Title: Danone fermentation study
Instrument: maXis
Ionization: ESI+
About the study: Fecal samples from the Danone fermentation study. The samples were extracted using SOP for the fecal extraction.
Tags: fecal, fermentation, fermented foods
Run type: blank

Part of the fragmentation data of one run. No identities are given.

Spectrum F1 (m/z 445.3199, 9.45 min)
      m/z       int
-------------------
 445.3133       999
 443.3336       148
 443.3010       105
 443.4078        40
 359.0226        26
 399.2271        22
  83.0669        19
 179.1008        19
 389.1428        19
 130.0825        17
 133.0852        17
 187.1618        17
 149.0477        16
 341.7444        16
 324.0533        15
 205.1259        15
 237.1610        14
 385.2923        14

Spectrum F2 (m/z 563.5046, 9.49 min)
      m/z       int
-------------------
 282.2799       999
 310.3112       924
 311.3132       189
 299.3058       178
 327.3378       162
 283.2835       157
 309.3268       132
 281.2957       127
 561.3286        50
 310.2586        24
 262.2536        21
 312.3157        20

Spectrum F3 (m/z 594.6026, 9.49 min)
      m/z       int
-------------------
 310.3110       999
 311.3141       210
 327.3350       192
 594.6017       174
 309.3287       133
 591.4102        78
 137.1081        66
 233.1754        61
 117.0908        60
 328.3427        49
 175.1324        47
 108.0831        45
  87.0436        40
 591.4659        37
 308.3032        36
 591.3694        31
 115.0742        27
 592.4173        25

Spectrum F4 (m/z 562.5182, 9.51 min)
      m/z       int
-------------------
 282.2806       999
 310.3119       972
 327.3384       158
 309.3271       140
 281.2963       140
 299.3071       137
 311.3152       121
 283.2830        96
 264.2684        58
 559.3819        27
 544.5092        26
 328.3355        21
 545.5160        21

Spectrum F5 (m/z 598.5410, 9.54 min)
      m/z       int
-------------------
 299.2574       999
 321.2396       238
 300.2612       226
 141.1270        79
 245.2291        71
 213.0062        66
 197.0145        57
 595.5981        53
 299.2065        48
 310.3114        47
 229.0014        47
 198.9906        45
 194.9944        45
 253.2567        44
 281.2469        41
 267.0929        40
 263.2374        37
 247.0103        36

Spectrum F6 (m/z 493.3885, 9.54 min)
      m/z       int
-------------------
 490.3459       999
 493.3860       315
 491.3347       306
 287.8332       204
 283.1795       155
 155.8897       151
 381.2634       151
 190.8710       138
 491.8151       128
 382.2607       125
 109.0985       112
 117.0440       112
 177.1360       112
 312.8948       112
 144.0782       105
 191.0434       105
 336.7999       102
 365.1968       102

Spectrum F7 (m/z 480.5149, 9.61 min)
      m/z       int
-------------------
 480.5156       999
 440.3231        57
  87.0446        51
 467.3598        48
  86.1047        46
 109.0997        45
 226.2229        43
 155.0970        42
 458.9743        37
 133.1009        36
 395.8460        36
  95.0829        35
 197.0366        34
  89.0620        33
 177.1105        33
 116.1084        31
 153.0235        31
 237.2172        31

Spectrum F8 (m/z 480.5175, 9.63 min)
      m/z       int
-------------------
 480.5145       999
 256.2642        56
 282.2889        50
 440.3086        48
  87.0441        45
 257.2624        44
 133.0870        43
 212.2000        36
 478.4979        36
 239.1490        34
 457.7786        32
 251.1082        30
 452.3356        30
 214.8995        27
 145.0680        26
 182.9133        25
 183.0271        25
 246.9377        25

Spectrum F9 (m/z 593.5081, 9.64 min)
      m/z       int
-------------------
 593.5103       999
 310.3103       734
 591.4113       367
 309.3234       157
 327.3381       127
 311.3179       108
 590.4177        89
 282.2773        74
 591.5325        57
 573.5248        54
 237.2210        53
 590.4671        48
  97.1003        47
 111.0797        45
 166.1339        45
  95.0881        44
 308.3058        44
 177.1128        43

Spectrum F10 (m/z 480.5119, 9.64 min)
      m/z       int
-------------------
 480.5135       999
 256.2662       192
  87.0459        75
 133.0845        71
 283.2870        67
 467.3596        55
 464.4757        48
 257.2713        47
 188.1031        43
 214.9895        43
 380.0489        43
 423.1010        43
 132.0798        40
 309.1951        40
 477.4117        40
 392.2318        39
 125.1336        38
 203.1206        38

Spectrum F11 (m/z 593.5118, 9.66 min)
      m/z       int
-------------------
 593.5131       999
 310.3104       719
 327.3388       407
 591.4124       292
 311.3112       186
 309.3283       166
 591.3784       122
 590.3959        87
 591.4735        83
 239.0994        53
 572.5499        46
 218.1602        43
 591.5917        43
 282.2835        41
 313.2666        40
 591.3186        40
 328.3333        38
 260.0865        37

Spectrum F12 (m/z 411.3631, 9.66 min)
      m/z       int
-------------------
 411.3616       999
 161.0961        52
  93.0716        44
 145.0996        37
 107.0882        37
 275.2771        35
 389.2770        33
 151.1478        31
  95.0910        30
 135.1151        30
 378.2810        29
 163.1483        27
 229.1579        26
 111.1092        25
 118.9693        25
 147.1228        24
 131.0860        23
 371.2969        23

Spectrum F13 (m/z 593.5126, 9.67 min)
      m/z       int
-------------------
 310.3109       999
 593.5087       876
 311.3154       351
 591.4086       184
 309.3258       125
 327.3405       120
 591.5810        67
 312.3239        65
 591.5391        64
 328.3412        54
 299.0679        37
 355.0795        35
 590.4903        31
 280.2711        30
 355.3410        30
 589.4099        30
 133.0950        29
 307.2198        29

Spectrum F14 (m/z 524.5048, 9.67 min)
      m/z       int
-------------------
 522.5984       999
 264.2699       107
 506.4969        85
 250.2526        53
 507.4927        32
 522.5099        30

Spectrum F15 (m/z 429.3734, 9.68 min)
      m/z       int
-------------------
 429.3740       999
 165.0910       515
 427.3062       192
 164.0858        87
 191.1083        77
 205.1249        66
 163.1124        59
 166.0956        49
 427.2565        47
 149.0956        44
 427.4003        43
 137.0981        41
 177.0883        41
 177.1285        35
 175.1105        32
 215.1447        28
 135.1172        26
 261.1848        23

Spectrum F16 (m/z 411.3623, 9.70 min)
      m/z       int
-------------------
 411.3624       999
 389.7805       128
 379.7821        82
 388.7697        72
 109.1010        69
 149.1317        69
 228.2394        62
 195.2223        57
 377.2879        49
 390.2881        47
 139.1517        46
 189.0247        46
 322.1615        46
 357.1089        46
 397.7896        45
 177.1086        43
 263.0062        42
 409.3977        42

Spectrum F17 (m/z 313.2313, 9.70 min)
      m/z       int
-------------------
 149.0624       999
 301.3345       819
  88.0749       760
 126.0187       700
 155.1509       659
 187.1038       659
 295.2135       600
 181.0783       579
 158.9911       560
 271.2265       560
  81.0689       500
  98.1018       500
 161.1306       480
 212.1728       480
 247.1750       480
 254.0781       480
 270.2767       460
 249.0290       440

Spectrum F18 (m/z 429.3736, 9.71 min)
      m/z       int
-------------------
 429.3746       999
 165.0907       865
 427.2999       258
 164.0832       162
 163.1123       108
 137.0964        83
 205.1256        78
 173.1315        76
 427.3964        64
 191.1058        57
 427.2414        49
 192.1137        42
 166.0954        38
 419.2702        38
 247.1704        36
 420.2657        32
 219.1422        31
 149.0970        30

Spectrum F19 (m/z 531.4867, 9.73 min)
      m/z       int
-------------------
 531.4841       999
 529.4076       163
 529.3832       159
 528.4077       156
 151.1004       102
 436.3835        63
 529.2595        59
 149.0505        57
 181.1018        57
 191.1059        57
 261.1725        57
 189.1177        55
 501.8632        55
 403.2915        52
 143.0843        50
  85.0966        48
  89.0582        48
 229.2190        48

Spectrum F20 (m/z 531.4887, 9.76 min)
      m/z       int
-------------------
 531.4847       999
 528.4088       205
 529.4164       176
 529.3667       126
 363.2130       110
 508.0247       102
 139.1435        95
 250.2628        91
 179.0223        88
 221.1240        88
 381.4289        86
 519.6760        76
 285.9559        67
 299.2723        64
 362.3488        64
 121.0305        62
 514.2853        62
 517.1265        62

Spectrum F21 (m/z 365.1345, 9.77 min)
      m/z       int
-------------------
 365.1346       999
 349.3473        36
 121.1013        24
 246.0495        19
 265.0764        18
 363.2911        18
 134.1064        18
 237.9215        18
  87.0464        17
 155.9495        17
 101.0699        16
 363.2556        16
 111.0795        15
 147.1163        15
 111.1170        15
 137.0654        14
 346.2252        14
 305.2323        14

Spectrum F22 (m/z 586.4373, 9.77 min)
      m/z       int
-------------------
 586.4418       999
 474.3106       476
 418.2520       393
 362.1873       384
 475.3140       335
 275.1582       289
 530.3817       243
 306.1258       237
 363.1888       181
 531.3858       172
 583.3860       172
 250.0598       166
 283.2579       141
 583.8926       141
 583.4871       135
 309.1683       132
 305.0615       129
 572.5318       120

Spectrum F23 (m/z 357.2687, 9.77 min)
      m/z       int
-------------------
 355.2834       999
 121.1080       699
 161.1334       599
 355.2523       583
 351.2814       566
 338.2799       533
 263.0308       516
 341.2832       516
 313.2023       500
  83.0849       449
  95.0845       449
 346.8294       449
 147.1154       433
 183.1173       433
 355.1755       433
 177.1635       416
 221.1495       416
 225.1411       416

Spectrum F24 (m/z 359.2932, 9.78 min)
      m/z       int
-------------------
 357.2621       999
 357.2032       116
 105.0350        54
 135.1180        45
 195.1346        43
 119.0854        42
  95.0863        38
 341.2929        38
 109.1089        37
 201.1658        37
 344.1522        34
 149.1206        33
 181.1180        31
 160.0061        30
 167.1162        29
 167.8432        29
 125.0530        27
 163.1095        27

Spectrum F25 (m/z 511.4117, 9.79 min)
      m/z       int
-------------------
 509.5056       999
 254.2492       965
 282.2799       692
 299.3050       326
 255.2536       261
 283.2809       228
 281.2938       210
 271.2742       189
 511.4137       165
 253.2626       149
 226.2182       134
 144.0822       127
 509.2571        96
 300.3214        84
 509.4453        64
 310.3146        58
 508.5890        58
 227.2032        49

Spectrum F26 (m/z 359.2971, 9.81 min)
      m/z       int
-------------------
 357.2615       999
 163.0733       108
 356.9335        41
 339.7489        40
 195.1357        33
 135.1225        32
 311.1769        31
 117.9643        30
 149.0217        28
 119.0839        26
 163.1476        26
 123.0265        24
 279.0336        24
 147.1287        23
 271.1140        23
 174.1381        21
 344.2641        21

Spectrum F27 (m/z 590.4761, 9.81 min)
      m/z       int
-------------------
 310.3101       999
 587.5510       791
 588.5507       540
 590.4812       290
 311.3146       193
 309.3266       147
 327.3349       114
 587.4662       112
 588.4917       107
 587.5018       102
 427.2741        81
 533.3361        72
 587.4221        65
 351.3372        61
 588.3693        57
 317.2026        54
 571.4320        53
 309.2981        52

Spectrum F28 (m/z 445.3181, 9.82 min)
      m/z       int
-------------------
 445.3151       999
 443.3333       131
 443.2940        67
 391.7044        45
 399.2382        41
 400.2412        30
 442.4238        24
 225.0443        20
 440.8232        20
 287.2017        20
  99.0815        18
 375.2990        17
 135.9650        16
 267.1922        16
 315.9875        16
 399.3558        16
 260.2260        16
 148.9893        15

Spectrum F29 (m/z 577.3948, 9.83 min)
      m/z       int
-------------------
 577.3932       999
 575.4118       250
 575.4607        61
 282.2809        49
 574.4897        46
 574.4531        42
 562.5192        36
 280.2477        35
 575.3395        35
 296.3039        28
 574.3099        27
 324.3017        27
 242.2916        25
 558.5135        25
 562.5566        24
 278.2875        23
 310.3073        23
 235.2046        22

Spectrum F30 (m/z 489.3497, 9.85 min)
      m/z       int
-------------------
 487.3555       999
 146.9553       115
 219.1189       115
 352.0612       115
 259.2448       111
 444.1693       111
 454.3402       105
 241.1096        98
 162.0885        95
 374.1252        95
 334.1685        85
 430.3260        85
 175.0161        82
 448.3677        82
 471.3360        82
 303.1635        79
 409.0910        79
 207.1353        75

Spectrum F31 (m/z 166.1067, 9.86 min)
      m/z       int
-------------------
 124.0878       999
  84.0442       100
 148.0844        90
 125.0879        54
 125.0661        46
  83.0616        40
 119.9747        30
 125.0535        22

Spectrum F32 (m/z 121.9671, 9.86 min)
      m/z       int
-------------------
 121.9674       999
 122.0759       222
 121.0851       201
 122.0938       146

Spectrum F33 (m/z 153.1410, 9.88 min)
      m/z       int
-------------------
 153.1395       999
 124.0842        34

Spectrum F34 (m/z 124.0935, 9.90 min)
      m/z       int
-------------------
 115.9625       999
  93.8964       415

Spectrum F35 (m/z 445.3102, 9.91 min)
      m/z       int
-------------------
 445.3137       999
 443.3377       123
 443.2998        70
 443.2338        29
 400.2404        26
 223.0668        21
 387.1854        21
 341.1876        20
 304.1800        19
 438.4846        18
 226.1425        17
 359.2897        17
 242.1463        17
 442.3451        16
 341.1306        15
 359.0408        15
 399.2228        15
 167.0543        14

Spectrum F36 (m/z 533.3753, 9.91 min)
      m/z       int
-------------------
 282.2822       999
 531.3840       720
 531.4968       243
 281.2957       194
 299.3058       155
 531.3092       153
 133.0861        68
 197.0595        68
 166.0795        62
 195.1178        62
 530.8884        60
 486.3395        58
 530.5268        58
 232.1502        56
 263.2432        56
 281.2659        54
 181.0878        52
 198.8382        52

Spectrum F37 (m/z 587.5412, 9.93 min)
      m/z       int
-------------------
 310.3134       999
 585.4582       803
  87.0441       764
 585.4925       764
 585.5608       744
 430.5060       705
 584.4734       705
 584.8967       685
 371.2365       666
 265.2549       646
 278.7814       646
 177.1107       588
 304.3033       588
 133.0862       548
 145.0944       529
 237.1128       529
 240.1756       529
 117.9606       509

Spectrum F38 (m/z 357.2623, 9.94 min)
      m/z       int
-------------------
 357.2619       999
 355.2813        59
 355.2453        40
 298.1799        23
 215.1768        20
  97.1018        18
 310.3054        17
 355.3170        15
 163.0734        15
 313.2039        14
 235.1709        14
 343.7897        14
 205.1086        13
 261.2460        13
 311.1657        13
 107.0882        12
 299.2545        11
 268.2893        10

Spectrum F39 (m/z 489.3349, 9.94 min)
      m/z       int
-------------------
 487.3655       999
 487.3254       587
 226.0412       202
 233.2243       170
 442.8176       166
 473.1470       148
 223.0535       143
 135.1169       130
 242.2810       130
 486.4812       125
 236.1782       116
 354.7113       116
 410.2262       116
 227.0816       112
 171.0069       108
 463.3085       103
 305.0834        99
 116.9858        94

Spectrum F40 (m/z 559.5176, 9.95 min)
      m/z       int
-------------------
 559.5145       999
 515.3206       223
 557.4409       140
 282.2744       105
 556.4900        93
 214.1725        87
 253.2873        85
  85.1031        81
 458.3051        71
 557.4953        71
 510.9807        61
 557.3799        61
 119.0836        55
 557.2827        55
 310.3065        53
 473.2690        49
 135.1116        45
 147.1196        45

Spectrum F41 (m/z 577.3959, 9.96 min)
      m/z       int
-------------------
 577.3926       999
 575.4141       152
 575.3691        67
 574.3800        34
 235.1311        29
 574.3547        29
 574.4388        27
 575.3253        27
  95.0888        26
 374.6999        22
 227.2090        20
 366.3925        20
 574.5005        19
 425.1959        19
 560.5380        19
 282.2788        18
 542.3286        18
 193.1955        17

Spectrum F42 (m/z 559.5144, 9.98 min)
      m/z       int
-------------------
 559.5207       999
 556.5148       118
 556.4198       105
 557.3694       105
 227.0134       103
 101.0689       101
 457.2696       101
 557.3137        94
 264.2619        92
 515.3231        83
 162.1087        80
 301.1904        80
 137.0516        76
 310.3095        76
 557.4312        74
 507.8121        72
 517.1616        69
  88.0415        67

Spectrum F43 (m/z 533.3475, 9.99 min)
      m/z       int
-------------------
 282.2786       999
 531.3855       437
 299.3022       240
 281.2922       164
 489.8134       136
 264.2696       135
 531.3183       133
 530.4014        94
 530.3322        93
  85.1070        66
 447.3560        63
 211.1030        61
 530.8081        59
 531.4867        59
 531.4674        58
 508.8105        56
 488.4588        52
 487.3120        51

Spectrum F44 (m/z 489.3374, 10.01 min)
      m/z       int
-------------------
 489.3403       999
 487.3624       206
 101.0732        30
 337.1082        22
 487.2684        21
 342.9318        19
 397.2799        18
 406.3494        18
 433.3682        18
 268.2448        16
 487.0905        16
 446.4476        15
 172.0694        14
 363.1829        13
 171.1431        12
 341.8194        11
 361.3590        11
 466.8462        11

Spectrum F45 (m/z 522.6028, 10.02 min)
      m/z       int
-------------------
 522.5992       999
 270.3137        37
 271.3219        14
  85.1051        14
 133.0864        14
 282.2797        12
 520.8163        12
 519.3497        10
 153.1504        10
 378.7693        10
 520.4998        10
  89.0595         9
 143.0023         9
 270.2388         9
 352.0922         9
 406.4106         8
 507.4259         8
 505.5110         8

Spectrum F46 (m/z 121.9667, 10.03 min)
      m/z       int
-------------------
 121.9689       999
 122.0976       216
 121.1115       138
 122.0544        95

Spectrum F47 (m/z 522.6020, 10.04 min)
      m/z       int
-------------------
 522.5980       999
 520.3138        18
 506.5406        13
 520.4363        10
 507.4403         9
 520.3552         9
 520.4782         9
 270.3084         8
 519.3888         8
 520.6782         7
 520.8436         7
 271.3318         7
 224.0961         6
 463.3029         6
 146.0262         6
 342.7650         6
 503.4725         6
  93.0700         6

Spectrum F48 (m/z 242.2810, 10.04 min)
      m/z       int
-------------------
  85.1019       999
 238.8770       512
 213.1018       301
  74.9392       256
 145.9836       256
  99.1154       212
 178.9628       186
 223.1696       177
 231.9048       141

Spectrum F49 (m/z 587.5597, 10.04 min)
      m/z       int
-------------------
 585.4514       999
 584.3798       707
 310.3011       661
 585.0630       661
 585.3365       630
 583.8860       584
 583.6850       553
 278.2549       538
 305.2467       523
 173.1203       507
 121.0993       492
 401.0312       477
 150.1395       461
 253.1945       461
 126.0914       415
 281.2969       415
 298.9330       400
 217.0996       384

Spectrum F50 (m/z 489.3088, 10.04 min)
      m/z       int
-------------------
 487.3543       999
 487.1198       182
 487.2847       182
 419.7812       154
 486.3711       142
 434.5310       138
 426.1929       129
 375.1969       125
 226.0732       117
 270.2982       113
 358.0134       101
 485.2256       101
 450.9881        97
 197.1341        93
 361.1600        93
 442.8068        93
 179.1813        89
 453.2374        89

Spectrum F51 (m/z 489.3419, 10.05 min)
      m/z       int
-------------------
 489.3427       999
 487.3639       172
 487.3238        67
 486.3869        22
 480.7989        16
 270.2549        16
 486.2595        15
 140.0052        14
 296.3085        13
 486.3395        13
 198.9856        12
 481.7804        12
 487.2210        12
 220.0985        11
 487.4310        11
 262.9408        10
 383.3806         9
 429.3057         9

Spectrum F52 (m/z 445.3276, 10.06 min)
      m/z       int
-------------------
 443.3308       999
 270.2626       244
 171.1383       226
 443.4142       190
 425.3348       184
 442.8159       184
 225.1041       178
 399.2483       172
 109.0678       155
 211.0810       149
 401.2404       149
 440.8163       149
 175.9937       143
 272.9666       143
 139.1126       137
 425.9856       131
 388.1918       119
 427.2773       119

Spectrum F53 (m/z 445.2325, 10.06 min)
      m/z       int
-------------------
 443.3325       999
 399.2391       316
 443.4070       255
 400.2462       147
 443.2026       129
 261.0781       122
 204.0901       108
 415.5036       108
 440.8733       108
 205.8941       104
 389.1736       101
 315.0992        97
 134.0994        93
 178.2005        93
 442.9929        93
 181.0636        90
 118.9744        86
 430.3085        86

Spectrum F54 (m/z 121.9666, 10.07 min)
      m/z       int
-------------------
 121.9664       999
  80.9410        94
  83.0597        83
  98.9275        62

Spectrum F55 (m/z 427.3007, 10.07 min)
      m/z       int
-------------------
 427.3054       999
 425.3007       126
 424.4448        65
 311.2321        62
 419.1772        61
 425.4514        61
 408.3852        56
 371.1674        49
 167.9915        47
 177.1125        47
 197.0757        47
 425.3779        47
 242.2876        45
 232.1270        44
 338.2881        44
 119.0926        42
 311.3118        42
 385.1729        42

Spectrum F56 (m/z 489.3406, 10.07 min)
      m/z       int
-------------------
 489.3415       999
 487.3622       233
 101.0709        23
 324.9160        20
 487.5236        20
 123.0796        16
 384.2020        16
 405.2455        16
 444.3037        15
 201.8406        11
 455.7820        11
 487.2584        11
 225.0968        10
 282.2807        10
 307.7785        10
 363.1907        10
 437.7206        10
 487.2304        10

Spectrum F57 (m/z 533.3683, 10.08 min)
      m/z       int
-------------------
 533.3662       999
 531.3872       189
 282.2795       186
 531.3201        43
 531.2739        36
 531.4791        35
 283.2816        35
 281.2964        31
 299.3051        25
 511.7027        21
 123.0481        18
 310.3073        17
 101.0709        16
 440.7700        15
 518.3496        15
 530.3638        15
 205.1244        14
 394.3029        13

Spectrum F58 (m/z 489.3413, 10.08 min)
      m/z       int
-------------------
 489.3415       999
 487.3653       239
 486.0087        20
 441.8257        19
 487.3183        19
 485.9648        18
 183.0499        17
 437.8936        17
 487.8106        16
 125.0722        15
 457.3608        15
 133.9807        12
 323.9091        12
 451.8039        12
 364.3557        12
 177.0883        11
 177.1100        11
 329.2085        11

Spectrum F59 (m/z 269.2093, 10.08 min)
      m/z       int
-------------------
 269.2075       999
 158.1706        76
 145.1005        67
 147.0920        67
 171.0647        64
 139.9756        56

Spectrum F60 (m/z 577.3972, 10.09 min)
      m/z       int
-------------------
 577.3901       999
 575.4078       139
 310.3071        56
 575.4923        53
 574.3957        33
 574.8057        28
 297.3006        24
 251.1609        20
 377.1802        19
 357.2063        18
 271.1239        18
 256.7954        17
 552.6325        17
 575.5833        17
  82.9421        16
 530.3407        16
 574.3116        16
 509.3033        15

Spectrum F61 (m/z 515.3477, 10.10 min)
      m/z       int
-------------------
 515.3552       999
 513.4092       247
 513.5086        79
 221.1475        71
 422.2546        65
 451.6799        59
 369.2298        55
 311.1483        53
 443.8478        53
 513.4754        53
 196.1318        51
 314.2545        49
 362.2167        49
 311.2953        47
 257.2621        44
 498.3704        44
 411.2925        42
 513.2439        42

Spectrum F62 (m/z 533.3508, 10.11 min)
      m/z       int
-------------------
 282.2799       999
 531.3887       548
 531.3077       245
 531.3450       236
 531.4845       203
 299.3082       181
 281.2911       107
 205.1167       100
 471.3482        96
 283.2869        94
 259.1165        80
 475.2934        76
 238.2531        74
 299.2776        74
 530.8460        74
 151.0937        71
 280.8705        71
 121.1096        69

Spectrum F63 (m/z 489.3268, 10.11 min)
      m/z       int
-------------------
 487.3622       999
 487.3253       395
 175.1437       183
 471.7662       140
 187.0407       133
 125.0770       111
 287.1499       108
 387.1824       108
 470.3758       108
 229.1067        97
 194.1713        93
 341.0084        93
 274.0485        90
 431.9773        75
 441.2608        75
 487.4264        75
 429.1986        72
 416.3206        68

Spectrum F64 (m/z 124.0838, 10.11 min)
      m/z       int
-------------------
 124.0872       999
  83.0626        62
  84.0443        26

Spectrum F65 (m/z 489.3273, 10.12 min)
      m/z       int
-------------------
 487.3552       999
 487.2919       419
 109.1069       124
 231.0576       120
 123.1159       113
 486.3521       106
 267.2099       102
 412.2903       102
 441.1746        98
 203.1278        87
 328.1103        87
 351.2849        87
 469.2974        87
 487.8138        84
 139.0065        80
 241.2041        80
 347.0608        80
 170.0859        77

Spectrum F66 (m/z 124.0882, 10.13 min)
      m/z       int
-------------------
 124.0874       999
 115.9663        46
  83.0584        26
 121.9640        26
 107.0625        24
  96.0564        22
  94.0672        20
 112.0401        18

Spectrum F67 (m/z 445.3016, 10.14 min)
      m/z       int
-------------------
 443.3362       999
 443.2928       753
 129.0770       308
 139.0777       267
 334.2761       267
 345.1845       246
 320.2009       233
  83.0902       219
 182.9916       212
 207.1016       192
  87.0441       185
 397.9748       185
 427.2895       171
 440.2877       171
 274.8622       164
 435.2903       164
 234.1754       157
 429.0218       151

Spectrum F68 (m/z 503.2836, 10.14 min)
      m/z       int
-------------------
 503.2838       999
 501.3773       472
 457.2816       218
 501.3382       189
 458.2739        81
 159.0741        61
 403.1316        51
 299.2425        42
 402.4144        42
 401.3694        41
 441.2994        41
 403.2260        35
 124.0876        34
 353.0027        34
 457.2100        34
 501.2039        34
 449.4064        32
 486.3168        32

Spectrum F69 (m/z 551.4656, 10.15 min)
      m/z       int
-------------------
 551.4679       999
 549.4841       436
 549.3436       409
 223.0658       174
 548.4515       163
 371.0944       132
 264.2741       119
 298.2942       113
 549.8277       113
 195.1201        97
 350.0771        97
 481.2404        94
 536.5422        94
 125.1317        88
 296.2989        86
 157.1261        83
 298.3460        83
 407.1990        83

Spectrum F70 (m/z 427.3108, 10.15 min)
      m/z       int
-------------------
 427.3065       999
 425.3521       109
 425.2815        66
 371.1439        62
 408.4036        60
 369.7704        58
 195.0622        47
 166.0994        45
 424.4542        45
 177.0900        43
 423.7641        43
 393.0821        39
 311.3033        37
 409.3871        37
 165.0553        36
 283.1702        34
 424.1700        34
 165.0914        32

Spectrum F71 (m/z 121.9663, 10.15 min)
      m/z       int
-------------------
 121.9648       999
 113.9647        61

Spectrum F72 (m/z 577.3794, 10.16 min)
      m/z       int
-------------------
 575.4117       999
 575.5051       207
 296.2976       192
 310.3114       129
 574.2826       100
 282.2868        90
 574.3959        90
 575.2693        88
 377.2479        80
 574.5110        78
 295.3191        76
 574.4403        76
 575.1105        72
 306.2891        68
 327.3380        68
 101.0593        66
 533.3597        66
 563.5710        66

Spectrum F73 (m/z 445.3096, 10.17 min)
      m/z       int
-------------------
 445.3146       999
 443.3338        65
 399.2362        35
 443.2669        27
 443.2316        20
 233.0821        16
 412.3109        16
 255.1274        15
 340.8769        13
 213.1540        12
 255.9608        12
 426.1057        12
 359.0248        11
 188.9771        10
 319.9031        10
 341.1897        10
 443.1682        10
 137.1322        10

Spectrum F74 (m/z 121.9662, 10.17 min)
      m/z       int
-------------------
 121.9668       999
 122.0963       167
 120.9686        82
 121.0900        68
